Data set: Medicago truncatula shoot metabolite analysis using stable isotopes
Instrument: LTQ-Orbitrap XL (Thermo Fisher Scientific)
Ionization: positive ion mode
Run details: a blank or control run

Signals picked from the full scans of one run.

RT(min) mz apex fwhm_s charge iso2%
48.35 528.303 1.3e4 45 - -
48.35 541.263 1.2e4 33 - -
48.35 809.644 1.2e4 66 - -
48.38 551.372 1.4e4 20 - -
48.38 440.268 1.3e4 41 - -
48.38 346.286 1.3e4 33 - -
48.38 398.239 1.3e4 30 - -
48.38 531.279 1.3e4 77 - -
48.38 601.284 1.2e4 24 - -
48.38 409.184 1.2e4 15 - -
48.38 721.503 1.1e4 15 - -
48.38 508.313 1.1e4 17 - -
48.38 577.252 1.1e4 17 - -
48.41 865.531 2.3e4 313 - -
48.41 188.637 1.6e4 654 - -
48.41 482.261 1.6e4 92 - -
48.41 759.612 1.3e4 39 - -
48.41 323.147 1.3e4 17 - -
48.44 673.563 1.1e4 13 - -
48.44 552.339 1.1e4 13 - -
48.44 501.232 1.0e4 24 - -
48.47 759.549 2.1e4 52 - -
48.47 758.620 1.6e4 34 - -
48.47 507.330 1.6e4 22 - -
48.47 808.640 1.3e4 9 - -
48.47 580.334 1.1e4 11 - -
48.47 429.210 1.1e4 49 - -
48.47 322.187 1.1e4 31 - -
48.51 319.225 2.9e4 17 - -
48.51 722.497 1.3e4 55 - -
48.51 582.378 1.3e4 17 - -
48.54 445.224 1.3e4 84 - -
48.54 805.630 1.1e4 15 - -
48.54 643.634 1.1e4 19 - -
48.57 700.559 1.8e4 32 - -
48.57 629.261 1.7e4 7 - -
48.57 463.304 1.5e4 19 - -
48.57 318.192 1.4e4 94 - -
48.57 569.294 1.2e4 43 - -
48.57 404.265 1.1e4 11 - -
